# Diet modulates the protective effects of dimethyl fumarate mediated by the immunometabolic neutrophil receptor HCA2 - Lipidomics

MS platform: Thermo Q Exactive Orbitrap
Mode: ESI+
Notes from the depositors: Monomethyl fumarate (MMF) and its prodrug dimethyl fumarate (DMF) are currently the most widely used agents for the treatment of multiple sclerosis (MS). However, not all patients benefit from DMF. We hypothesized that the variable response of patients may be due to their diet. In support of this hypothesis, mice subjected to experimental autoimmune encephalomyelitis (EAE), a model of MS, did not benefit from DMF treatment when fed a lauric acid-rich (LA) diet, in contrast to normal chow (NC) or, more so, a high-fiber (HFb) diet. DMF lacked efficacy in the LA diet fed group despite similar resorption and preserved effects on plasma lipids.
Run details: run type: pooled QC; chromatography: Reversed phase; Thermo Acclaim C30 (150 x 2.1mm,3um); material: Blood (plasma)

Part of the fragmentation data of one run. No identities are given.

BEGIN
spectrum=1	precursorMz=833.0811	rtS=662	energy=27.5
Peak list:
mz:71.073, I:0.03
mz:86.097, I:0.44
mz:91.948, I:0.07
mz:91.955, I:0.06
mz:133.102, I:0.03
mz:146.982, I:1.00
mz:275.813, I:0.03
mz:341.307, I:0.09
mz:469.267, I:0.03
mz:489.238, I:0.06
mz:627.537, I:0.08
mz:649.518, I:0.91
mz:650.520, I:0.11
mz:773.509, I:0.11
END

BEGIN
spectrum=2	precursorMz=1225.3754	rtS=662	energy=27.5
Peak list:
mz:86.097, I:0.39
mz:91.951, I:0.33
mz:146.982, I:0.73
mz:188.227, I:0.09
mz:302.868, I:0.08
mz:341.309, I:0.09
mz:603.540, I:0.13
mz:625.516, I:0.29
mz:649.519, I:1.00
mz:650.514, I:0.16
mz:749.505, I:0.14
mz:773.507, I:0.34
mz:808.577, I:0.18
mz:832.592, I:0.14
END

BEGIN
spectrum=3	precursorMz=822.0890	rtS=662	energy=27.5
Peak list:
mz:86.097, I:0.04
mz:91.952, I:0.11
mz:184.074, I:1.00
mz:185.078, I:0.11
END

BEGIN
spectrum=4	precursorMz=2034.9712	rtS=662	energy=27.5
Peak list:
mz:146.982, I:0.20
mz:184.074, I:0.26
mz:229.767, I:0.06
mz:242.307, I:0.06
mz:347.948, I:0.08
mz:400.140, I:0.08
mz:507.136, I:0.17
mz:625.523, I:0.17
mz:649.521, I:1.00
mz:650.525, I:0.30
mz:773.510, I:0.45
mz:774.517, I:0.17
mz:832.586, I:0.29
END

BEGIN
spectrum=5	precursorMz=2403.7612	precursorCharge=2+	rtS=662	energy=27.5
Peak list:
mz:341.309, I:0.12
mz:483.684, I:0.17
mz:486.396, I:0.14
mz:599.506, I:0.26
mz:619.320, I:0.15
mz:649.518, I:1.00
mz:650.524, I:0.45
mz:773.514, I:0.49
mz:774.519, I:0.29
mz:782.577, I:0.52
mz:832.589, I:0.95
mz:833.591, I:0.40
mz:1935.965, I:0.18
END

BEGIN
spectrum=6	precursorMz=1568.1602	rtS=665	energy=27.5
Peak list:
mz:146.982, I:0.91
mz:184.074, I:1.00
mz:198.090, I:0.09
mz:577.526, I:0.15
mz:599.506, I:0.65
mz:603.537, I:0.20
mz:625.519, I:0.80
mz:649.914, I:0.10
mz:723.497, I:0.35
mz:749.521, I:0.34
mz:782.575, I:0.34
mz:808.593, I:0.34
mz:819.426, I:0.10
mz:835.935, I:0.10
END

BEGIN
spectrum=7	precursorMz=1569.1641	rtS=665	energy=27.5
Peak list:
mz:146.982, I:0.54
mz:184.074, I:1.00
mz:577.526, I:0.20
mz:599.507, I:0.22
mz:600.513, I:0.18
mz:625.519, I:0.37
mz:626.525, I:0.26
mz:723.505, I:0.16
mz:724.505, I:0.16
mz:749.519, I:0.19
mz:750.517, I:0.15
mz:782.585, I:0.10
mz:808.597, I:0.18
mz:809.591, I:0.12
END

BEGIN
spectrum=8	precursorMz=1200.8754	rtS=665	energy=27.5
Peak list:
mz:86.097, I:0.39
mz:91.949, I:0.18
mz:91.955, I:0.19
mz:146.982, I:1.00
mz:599.503, I:0.23
mz:603.533, I:0.22
mz:625.518, I:0.41
mz:649.514, I:0.28
mz:650.522, I:0.15
mz:749.503, I:0.21
mz:773.510, I:0.19
mz:808.580, I:0.20
mz:934.260, I:0.12
mz:991.395, I:0.13
END

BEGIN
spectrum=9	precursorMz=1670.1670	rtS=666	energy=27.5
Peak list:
mz:146.982, I:0.98
mz:184.074, I:0.73
mz:505.645, I:0.22
mz:625.521, I:1.00
mz:626.523, I:0.35
mz:649.522, I:0.78
mz:650.528, I:0.44
mz:749.513, I:0.57
mz:750.519, I:0.25
mz:761.523, I:0.23
mz:773.519, I:0.26
mz:808.589, I:0.25
mz:905.039, I:0.25
mz:1206.467, I:0.29
END

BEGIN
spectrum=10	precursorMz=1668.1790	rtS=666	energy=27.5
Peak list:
mz:123.530, I:0.32
mz:133.504, I:0.35
mz:177.908, I:0.39
mz:181.733, I:0.41
mz:225.220, I:0.43
mz:227.069, I:0.42
mz:335.859, I:0.52
mz:369.798, I:0.57
mz:460.805, I:0.58
mz:481.666, I:0.65
mz:625.525, I:0.88
mz:649.521, I:0.76
mz:910.507, I:0.71
mz:945.202, I:1.00
END

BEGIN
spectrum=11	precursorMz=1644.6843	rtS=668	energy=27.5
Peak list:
mz:146.982, I:0.47
mz:154.692, I:0.25
mz:171.541, I:0.24
mz:180.588, I:0.25
mz:181.975, I:0.22
mz:184.074, I:1.00
mz:198.637, I:0.23
mz:205.499, I:0.23
mz:229.454, I:0.26
mz:384.487, I:0.30
mz:625.521, I:0.66
mz:639.889, I:0.34
mz:651.528, I:0.51
mz:1564.915, I:0.38
END

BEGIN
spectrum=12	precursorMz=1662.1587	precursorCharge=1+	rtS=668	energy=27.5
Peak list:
mz:146.982, I:0.28
mz:154.609, I:0.12
mz:196.026, I:0.16
mz:198.086, I:0.14
mz:257.525, I:0.16
mz:493.805, I:0.22
mz:625.519, I:1.00
mz:749.517, I:0.49
mz:808.587, I:0.63
mz:950.054, I:0.22
mz:1229.181, I:0.22
END

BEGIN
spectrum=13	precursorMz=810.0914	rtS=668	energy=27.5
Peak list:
mz:86.097, I:0.06
mz:146.982, I:0.06
mz:184.074, I:1.00
mz:626.522, I:0.03
END

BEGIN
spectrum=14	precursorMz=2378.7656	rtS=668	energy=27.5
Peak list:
mz:184.074, I:1.00
mz:198.089, I:0.19
mz:502.335, I:0.29
mz:506.366, I:0.11
mz:507.369, I:0.12
mz:603.539, I:0.14
mz:604.547, I:0.14
mz:619.612, I:0.10
mz:625.520, I:0.33
mz:749.516, I:0.28
mz:808.589, I:0.27
mz:809.596, I:0.19
mz:1253.230, I:0.12
mz:1614.674, I:0.14
END

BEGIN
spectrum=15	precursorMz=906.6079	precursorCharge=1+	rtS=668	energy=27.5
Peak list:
mz:89.116, I:0.28
mz:91.950, I:1.00
mz:91.955, I:0.29
mz:94.870, I:0.28
mz:101.890, I:0.29
mz:505.028, I:0.38
END

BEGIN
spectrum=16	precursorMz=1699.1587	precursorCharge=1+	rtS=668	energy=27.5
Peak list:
mz:146.982, I:0.17
mz:147.987, I:0.07
mz:167.029, I:0.08
mz:178.388, I:0.10
mz:184.074, I:1.00
mz:219.158, I:0.09
mz:372.054, I:0.10
mz:459.213, I:0.10
mz:501.312, I:0.14
mz:625.519, I:0.23
mz:626.527, I:0.36
mz:750.520, I:0.18
mz:809.597, I:0.28
mz:1052.263, I:0.14
END

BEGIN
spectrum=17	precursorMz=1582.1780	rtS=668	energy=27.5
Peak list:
mz:146.982, I:0.13
mz:161.686, I:0.04
mz:184.074, I:1.00
mz:185.077, I:0.06
mz:279.240, I:0.04
mz:533.476, I:0.05
mz:552.204, I:0.05
mz:603.537, I:0.08
mz:625.523, I:0.21
mz:673.989, I:0.06
mz:723.488, I:0.07
mz:749.514, I:0.10
mz:808.585, I:0.12
mz:835.434, I:0.05
END

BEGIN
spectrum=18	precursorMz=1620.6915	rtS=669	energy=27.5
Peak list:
mz:146.982, I:0.17
mz:184.074, I:1.00
mz:198.090, I:0.04
mz:603.537, I:0.05
mz:625.516, I:0.11
mz:626.528, I:0.06
mz:649.520, I:0.08
mz:650.523, I:0.07
mz:651.536, I:0.12
mz:749.514, I:0.06
mz:750.512, I:0.05
mz:775.524, I:0.06
mz:808.585, I:0.06
mz:834.604, I:0.05
END

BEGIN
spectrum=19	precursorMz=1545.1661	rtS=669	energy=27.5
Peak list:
mz:125.000, I:0.03
mz:144.883, I:0.03
mz:162.812, I:0.04
mz:184.074, I:1.00
mz:190.400, I:0.04
mz:318.036, I:0.04
mz:356.761, I:0.05
mz:603.193, I:0.05
mz:608.542, I:0.05
mz:1177.967, I:0.07
mz:1280.406, I:0.06
END

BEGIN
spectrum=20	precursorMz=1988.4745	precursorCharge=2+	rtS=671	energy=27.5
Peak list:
mz:603.537, I:0.16
mz:604.540, I:0.06
mz:625.519, I:0.75
mz:626.522, I:0.28
mz:627.523, I:0.03
mz:749.512, I:0.62
mz:750.515, I:0.25
mz:751.517, I:0.04
mz:800.620, I:0.03
mz:808.585, I:1.00
mz:809.588, I:0.43
mz:810.592, I:0.07
mz:1594.181, I:0.05
mz:1595.185, I:0.06
END

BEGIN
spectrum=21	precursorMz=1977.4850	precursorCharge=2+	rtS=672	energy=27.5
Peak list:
mz:603.538, I:0.13
mz:625.519, I:0.63
mz:626.521, I:0.24
mz:749.512, I:0.56
mz:750.515, I:0.26
mz:786.603, I:0.47
mz:787.605, I:0.19
mz:800.617, I:0.07
mz:808.585, I:1.00
mz:809.589, I:0.48
mz:810.595, I:0.11
mz:1572.196, I:0.08
mz:1594.177, I:0.07
mz:1595.193, I:0.07
END

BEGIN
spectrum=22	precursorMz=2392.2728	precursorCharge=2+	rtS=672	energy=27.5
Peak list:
mz:603.537, I:0.12
mz:625.518, I:0.67
mz:626.523, I:0.25
mz:649.518, I:0.14
mz:749.512, I:0.58
mz:750.514, I:0.24
mz:773.513, I:0.10
mz:808.585, I:1.00
mz:809.588, I:0.45
mz:810.589, I:0.09
mz:832.583, I:0.17
mz:833.590, I:0.06
mz:834.606, I:0.07
mz:1595.183, I:0.06
END

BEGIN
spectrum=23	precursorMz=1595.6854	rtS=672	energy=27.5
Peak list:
mz:146.982, I:0.80
mz:184.074, I:0.90
mz:198.090, I:0.11
mz:465.239, I:0.06
mz:603.536, I:0.27
mz:604.540, I:0.18
mz:625.519, I:1.00
mz:626.522, I:0.72
mz:627.526, I:0.07
mz:749.511, I:0.50
mz:750.515, I:0.38
mz:808.585, I:0.41
mz:809.588, I:0.35
mz:810.597, I:0.06
END

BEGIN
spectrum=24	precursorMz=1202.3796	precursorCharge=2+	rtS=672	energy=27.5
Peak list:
mz:184.074, I:0.05
mz:198.090, I:0.04
mz:465.241, I:0.03
mz:603.536, I:0.25
mz:604.539, I:0.18
mz:625.518, I:1.00
mz:626.522, I:0.63
mz:627.524, I:0.09
mz:749.512, I:0.63
mz:750.516, I:0.37
mz:751.520, I:0.07
mz:808.586, I:0.74
mz:809.588, I:0.58
mz:810.586, I:0.09
END

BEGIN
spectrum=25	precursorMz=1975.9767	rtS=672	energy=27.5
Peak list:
mz:146.982, I:0.16
mz:184.074, I:1.00
mz:198.090, I:0.07
mz:603.534, I:0.06
mz:625.519, I:0.37
mz:626.526, I:0.04
mz:749.512, I:0.23
mz:750.519, I:0.03
mz:786.608, I:0.07
mz:808.585, I:0.31
mz:809.593, I:0.06
END

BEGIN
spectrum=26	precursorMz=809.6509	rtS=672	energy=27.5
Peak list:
mz:81.070, I:0.03
mz:86.097, I:0.32
mz:87.100, I:0.03
mz:91.952, I:0.05
mz:95.086, I:0.04
mz:109.102, I:0.02
mz:146.982, I:1.00
mz:147.986, I:0.05
mz:184.074, I:0.52
mz:603.535, I:0.03
mz:604.541, I:0.17
mz:625.518, I:0.05
mz:626.522, I:0.44
mz:750.516, I:0.10
END

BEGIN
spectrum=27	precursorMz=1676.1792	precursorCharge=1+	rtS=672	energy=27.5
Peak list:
mz:125.000, I:0.04
mz:184.074, I:1.00
mz:185.077, I:0.06
mz:507.095, I:0.02
mz:507.176, I:0.02
mz:1601.852, I:0.02
END

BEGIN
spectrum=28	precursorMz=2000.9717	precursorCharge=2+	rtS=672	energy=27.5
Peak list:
mz:603.535, I:0.16
mz:625.519, I:0.71
mz:626.522, I:0.29
mz:649.516, I:0.17
mz:650.526, I:0.08
mz:749.513, I:0.56
mz:750.515, I:0.28
mz:773.516, I:0.10
mz:808.585, I:1.00
mz:809.588, I:0.45
mz:810.598, I:0.13
mz:832.585, I:0.16
mz:833.582, I:0.09
mz:834.600, I:0.11
END

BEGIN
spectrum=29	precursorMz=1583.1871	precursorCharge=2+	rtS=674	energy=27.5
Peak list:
mz:502.331, I:0.21
mz:603.537, I:0.20
mz:604.541, I:0.09
mz:625.519, I:0.86
mz:626.522, I:0.37
mz:749.511, I:0.68
mz:750.515, I:0.32
mz:786.603, I:0.46
mz:787.606, I:0.23
mz:808.584, I:1.00
mz:809.588, I:0.56
mz:810.590, I:0.08
mz:1573.198, I:0.10
mz:1595.190, I:0.07
END

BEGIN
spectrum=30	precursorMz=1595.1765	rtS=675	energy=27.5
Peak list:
mz:146.982, I:0.70
mz:184.074, I:0.14
mz:198.090, I:0.08
mz:465.239, I:0.06
mz:469.270, I:0.02
mz:603.536, I:0.26
mz:604.540, I:0.15
mz:625.518, I:1.00
mz:626.522, I:0.53
mz:749.512, I:0.50
mz:750.514, I:0.33
mz:808.585, I:0.46
mz:809.588, I:0.33
END
